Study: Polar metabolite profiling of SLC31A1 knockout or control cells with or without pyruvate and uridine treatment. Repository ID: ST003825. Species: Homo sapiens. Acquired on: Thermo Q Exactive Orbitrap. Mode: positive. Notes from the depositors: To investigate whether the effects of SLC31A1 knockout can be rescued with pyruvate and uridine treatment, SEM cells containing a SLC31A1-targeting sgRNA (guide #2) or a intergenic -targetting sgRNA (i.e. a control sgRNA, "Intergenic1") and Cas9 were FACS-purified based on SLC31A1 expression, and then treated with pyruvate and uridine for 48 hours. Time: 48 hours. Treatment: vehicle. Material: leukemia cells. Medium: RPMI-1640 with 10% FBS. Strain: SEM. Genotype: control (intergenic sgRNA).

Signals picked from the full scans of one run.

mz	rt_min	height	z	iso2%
237.169	5.31	3.6e4	-	-
205.191	5.31	3.4e4	-	-
214.032	5.31	3.2e4	-	-
285.033	5.31	3.2e4	-	-
302.086	5.31	3.0e4	-	-
315.118	5.34	2.8e5	1	-
285.108	5.34	1.0e5	-	-
560.043	5.34	8.0e4	-	-
139.113	5.34	6.2e4	-	-
351.081	5.34	5.3e4	-	-
310.110	5.34	4.8e4	-	-
187.180	5.34	4.6e4	-	-
157.133	5.34	3.7e4	-	-
150.027	5.34	3.6e4	-	-
207.124	5.34	3.6e4	-	-
378.074	5.34	3.3e4	-	-
506.113	5.34	3.3e4	-	-
357.091	5.34	3.1e4	-	-
155.081	5.36	4.0e5	-	-
366.074	5.36	2.1e5	-	-
459.069	5.36	1.5e5	-	-
200.055	5.36	8.0e4	-	-
182.067	5.36	7.0e4	-	-
190.082	5.36	5.8e4	-	-
679.003	5.36	5.1e4	-	-
285.094	5.36	5.0e4	-	-
175.090	5.36	4.5e4	-	-
734.564	5.36	3.5e4	-	-
158.045	5.38	1.9e5	-	-
167.101	5.38	9.8e4	-	-
277.091	5.38	4.7e4	-	-
185.044	5.38	4.4e4	-	-
311.179	5.38	4.0e4	-	-
871.935	5.38	3.8e4	-	-
300.064	5.41	8.8e4	-	-
292.113	5.41	7.5e4	-	-
154.097	5.41	6.8e4	-	-
198.076	5.41	4.7e4	-	-
261.060	5.41	4.5e4	-	-
136.076	5.41	3.9e4	-	-
